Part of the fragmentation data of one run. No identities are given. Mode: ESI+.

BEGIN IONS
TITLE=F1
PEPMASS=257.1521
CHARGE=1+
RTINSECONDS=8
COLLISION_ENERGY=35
212.1281 2
212.0949 100
212.0520 1
212.0129 1
194.1368 1
90.0918 2
END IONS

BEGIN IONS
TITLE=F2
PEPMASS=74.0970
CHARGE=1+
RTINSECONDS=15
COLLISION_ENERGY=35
74.1145 2
74.0971 100
74.0607 6
END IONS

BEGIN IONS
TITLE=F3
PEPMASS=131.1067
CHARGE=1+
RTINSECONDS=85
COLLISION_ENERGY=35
117.4929 79
103.3194 69
97.9408 67
91.2850 100
86.0970 98
79.9879 66
END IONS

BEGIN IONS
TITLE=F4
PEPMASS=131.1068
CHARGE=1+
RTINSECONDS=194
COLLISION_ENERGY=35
86.0971 85
86.0605 100
85.1354 25
77.0351 27
65.4119 26
61.8783 26
60.5040 27
END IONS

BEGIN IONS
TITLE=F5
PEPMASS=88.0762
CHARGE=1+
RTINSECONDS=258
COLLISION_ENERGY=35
88.0762 100
70.0658 20
END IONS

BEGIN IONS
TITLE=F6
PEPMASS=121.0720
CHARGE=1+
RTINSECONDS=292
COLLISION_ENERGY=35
61.0404 100
END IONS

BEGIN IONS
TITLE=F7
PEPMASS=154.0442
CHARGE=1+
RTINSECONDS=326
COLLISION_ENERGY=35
128.1151 21
113.8693 26
110.0713 100
65.0179 16
END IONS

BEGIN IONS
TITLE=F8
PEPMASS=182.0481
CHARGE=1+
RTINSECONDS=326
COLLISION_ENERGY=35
156.0772 82
125.0000 21
110.0717 100
104.1079 19
END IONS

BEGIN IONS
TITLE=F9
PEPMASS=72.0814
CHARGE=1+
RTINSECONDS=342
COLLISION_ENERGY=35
72.0814 100
57.0581 26
56.0503 4
55.0550 7
53.0394 2
END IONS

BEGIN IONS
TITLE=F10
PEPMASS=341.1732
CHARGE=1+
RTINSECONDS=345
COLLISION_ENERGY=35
212.1814 1
212.0949 100
90.0918 1
END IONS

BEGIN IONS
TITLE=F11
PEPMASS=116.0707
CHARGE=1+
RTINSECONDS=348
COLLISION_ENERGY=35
116.0708 47
70.0658 100
END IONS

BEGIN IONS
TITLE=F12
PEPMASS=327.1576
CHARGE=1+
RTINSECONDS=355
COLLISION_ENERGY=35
212.1288 2
212.0948 100
212.0141 1
90.0918 1
END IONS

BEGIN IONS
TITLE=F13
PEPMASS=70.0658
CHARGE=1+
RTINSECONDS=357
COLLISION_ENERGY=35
70.0658 100
68.0503 2
END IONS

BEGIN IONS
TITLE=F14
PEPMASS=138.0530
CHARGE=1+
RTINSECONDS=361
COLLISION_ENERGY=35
138.0547 100
110.0609 2
94.0659 3
55.9182 1
END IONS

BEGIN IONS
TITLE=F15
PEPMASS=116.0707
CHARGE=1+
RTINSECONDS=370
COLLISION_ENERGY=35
116.0709 46
70.0658 100
END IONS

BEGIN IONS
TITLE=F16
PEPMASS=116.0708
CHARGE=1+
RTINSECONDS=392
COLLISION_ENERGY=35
116.0709 47
70.0658 100
END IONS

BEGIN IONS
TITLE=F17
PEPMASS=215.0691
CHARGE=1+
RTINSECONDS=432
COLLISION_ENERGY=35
126.0221 21
90.0793 2
90.0555 100
90.0348 2
END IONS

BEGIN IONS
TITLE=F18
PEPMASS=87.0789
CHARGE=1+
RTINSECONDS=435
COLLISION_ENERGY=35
85.3004 100
67.0246 93
END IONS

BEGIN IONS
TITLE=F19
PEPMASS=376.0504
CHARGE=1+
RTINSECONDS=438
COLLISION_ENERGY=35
126.0590 2
126.0220 100
125.9890 1
108.0116 2
END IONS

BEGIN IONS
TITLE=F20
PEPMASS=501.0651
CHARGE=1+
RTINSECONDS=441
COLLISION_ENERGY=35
251.0366 5
126.0575 2
126.0221 100
125.9813 1
END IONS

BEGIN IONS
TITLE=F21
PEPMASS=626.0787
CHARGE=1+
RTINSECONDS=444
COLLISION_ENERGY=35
251.0366 31
126.0615 1
126.0221 100
125.9880 1
END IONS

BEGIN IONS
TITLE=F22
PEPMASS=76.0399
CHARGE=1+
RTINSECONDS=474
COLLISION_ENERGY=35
76.0400 100
72.4209 5
58.0660 4
END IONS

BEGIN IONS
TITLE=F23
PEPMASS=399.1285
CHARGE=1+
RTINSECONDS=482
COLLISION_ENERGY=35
298.0958 2
250.0934 47
184.1391 1
184.0734 100
163.0422 1
145.0318 2
136.0618 48
125.0000 3
102.0554 18
97.0289 32
86.0970 4
74.0607 2
69.0342 1
61.0113 1
END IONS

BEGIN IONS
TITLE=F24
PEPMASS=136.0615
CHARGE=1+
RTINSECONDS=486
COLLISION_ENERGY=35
136.0623 75
124.9879 5
123.1673 5
118.0412 27
91.0553 5
90.0467 100
89.0432 88
76.0312 78
75.0275 26
74.0686 4
74.0244 86
END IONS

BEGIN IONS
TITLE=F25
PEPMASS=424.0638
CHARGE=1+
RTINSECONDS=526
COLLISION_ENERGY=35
142.0708 2
142.0501 1
142.0265 100
END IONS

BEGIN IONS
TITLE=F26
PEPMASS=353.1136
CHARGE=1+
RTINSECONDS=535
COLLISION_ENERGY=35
212.1715 1
212.0950 100
212.0535 1
212.0071 1
END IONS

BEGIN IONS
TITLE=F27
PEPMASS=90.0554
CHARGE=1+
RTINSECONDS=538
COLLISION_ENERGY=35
90.0557 29
72.0815 100
70.0036 17
END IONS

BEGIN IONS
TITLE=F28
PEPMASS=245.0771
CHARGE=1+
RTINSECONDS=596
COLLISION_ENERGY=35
130.0755 100
60.9112 67
53.9246 66
50.9325 68
END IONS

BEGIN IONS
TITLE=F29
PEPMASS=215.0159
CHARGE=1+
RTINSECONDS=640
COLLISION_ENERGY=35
215.0160 100
143.1833 17
142.0040 23
END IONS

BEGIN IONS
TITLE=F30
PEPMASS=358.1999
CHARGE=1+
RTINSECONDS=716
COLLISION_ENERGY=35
212.0950 100
212.0597 1
212.0149 1
END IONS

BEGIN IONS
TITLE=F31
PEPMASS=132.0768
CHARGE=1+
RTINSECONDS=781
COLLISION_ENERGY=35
132.0773 100
114.0557 19
90.0553 87
86.0972 67
86.0605 21
END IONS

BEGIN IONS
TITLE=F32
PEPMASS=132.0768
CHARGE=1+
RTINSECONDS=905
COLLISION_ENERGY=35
132.0769 100
90.0554 50
86.0972 79
86.0518 27
76.0655 22
END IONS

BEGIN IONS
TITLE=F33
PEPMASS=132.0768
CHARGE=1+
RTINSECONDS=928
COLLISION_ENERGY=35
132.0766 38
90.0556 42
86.0971 100
86.0608 31
END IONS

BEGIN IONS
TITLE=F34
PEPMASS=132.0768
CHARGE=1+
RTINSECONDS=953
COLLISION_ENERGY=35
132.0770 67
90.0554 54
86.0971 100
86.0608 39
END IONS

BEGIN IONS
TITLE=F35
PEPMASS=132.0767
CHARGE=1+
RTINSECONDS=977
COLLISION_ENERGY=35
132.0773 94
115.0999 35
114.0551 32
90.0556 67
86.0971 100
86.0606 37
END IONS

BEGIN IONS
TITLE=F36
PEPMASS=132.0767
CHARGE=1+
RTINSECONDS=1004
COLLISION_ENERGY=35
132.0770 84
90.0554 52
86.0972 100
END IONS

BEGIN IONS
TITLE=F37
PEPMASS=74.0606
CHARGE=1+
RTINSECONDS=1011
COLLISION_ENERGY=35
55.3683 92
53.6739 97
53.1247 100
END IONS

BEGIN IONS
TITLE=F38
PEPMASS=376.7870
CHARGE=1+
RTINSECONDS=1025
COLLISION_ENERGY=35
176.9335 1
176.8755 100
176.8112 1
END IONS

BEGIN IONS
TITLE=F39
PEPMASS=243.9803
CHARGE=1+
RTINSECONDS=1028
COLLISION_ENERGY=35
159.2727 90
153.3331 84
123.5691 95
112.9270 84
91.2882 100
91.2831 88
83.8400 77
80.8536 73
70.6654 79
52.8639 68
END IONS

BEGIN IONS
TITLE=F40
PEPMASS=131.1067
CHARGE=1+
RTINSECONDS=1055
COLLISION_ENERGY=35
90.0554 45
86.0971 100
86.0605 22
64.0767 19
END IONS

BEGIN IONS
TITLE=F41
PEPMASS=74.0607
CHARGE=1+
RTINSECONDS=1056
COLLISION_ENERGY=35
65.0798 81
62.8511 77
58.0660 100
51.4286 68
END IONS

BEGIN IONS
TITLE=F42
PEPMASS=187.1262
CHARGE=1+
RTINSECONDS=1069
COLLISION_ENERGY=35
187.1281 85
149.9113 22
88.0221 100
END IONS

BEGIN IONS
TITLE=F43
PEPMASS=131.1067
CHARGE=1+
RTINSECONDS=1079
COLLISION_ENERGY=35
90.0555 35
86.0971 100
68.7760 27
END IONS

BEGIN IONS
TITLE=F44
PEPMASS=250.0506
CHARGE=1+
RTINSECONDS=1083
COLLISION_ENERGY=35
250.0503 62
160.9669 100
END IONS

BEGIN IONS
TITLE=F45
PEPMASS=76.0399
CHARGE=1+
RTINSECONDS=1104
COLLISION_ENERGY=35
70.1223 99
66.6562 94
60.0826 79
58.0661 100
END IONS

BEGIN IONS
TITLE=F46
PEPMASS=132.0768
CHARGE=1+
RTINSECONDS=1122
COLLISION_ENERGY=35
94.4263 23
91.2830 29
90.0556 35
86.0975 100
69.8381 24
68.3549 22
65.7556 23
END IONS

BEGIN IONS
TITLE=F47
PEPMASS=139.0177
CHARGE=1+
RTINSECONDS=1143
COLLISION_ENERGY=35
128.1637 7
102.1151 7
97.9918 14
56.9656 100
END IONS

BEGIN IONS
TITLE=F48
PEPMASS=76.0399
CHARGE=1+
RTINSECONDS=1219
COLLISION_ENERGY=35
76.0400 100
73.9985 88
55.2322 77
53.1971 73
END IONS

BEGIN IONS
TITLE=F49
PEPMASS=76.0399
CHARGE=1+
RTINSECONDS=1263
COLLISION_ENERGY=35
63.7926 84
63.1532 100
59.0683 80
53.9956 76
51.8464 82
END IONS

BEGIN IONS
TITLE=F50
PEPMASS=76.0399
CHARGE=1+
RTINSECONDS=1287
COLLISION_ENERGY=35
76.0401 100
74.4959 55
69.8085 52
58.2435 61
END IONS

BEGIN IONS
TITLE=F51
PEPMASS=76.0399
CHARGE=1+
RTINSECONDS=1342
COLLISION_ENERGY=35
51.1189 100
END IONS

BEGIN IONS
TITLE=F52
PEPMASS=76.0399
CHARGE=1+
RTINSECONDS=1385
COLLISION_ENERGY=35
70.5435 97
59.6865 90
58.0658 100
55.0904 81
END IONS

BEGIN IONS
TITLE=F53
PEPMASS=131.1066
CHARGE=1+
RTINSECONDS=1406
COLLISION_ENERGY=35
128.0541 19
92.0229 20
90.0555 100
86.0975 69
END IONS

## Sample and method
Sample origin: Mus musculus
Acquired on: Thermo Q Exactive Orbitrap
Sample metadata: health: diabetic pregnancy (hyperglycemic); material: fetal brain; time: embryonic day 18; treatment: 13C-glucose infusion of dam for 3 hours; genotype: Akita diabetic dam; chromatography: HILIC; SeQuant ZIC-HILIC (150 x 2.1mm,5um)
Project: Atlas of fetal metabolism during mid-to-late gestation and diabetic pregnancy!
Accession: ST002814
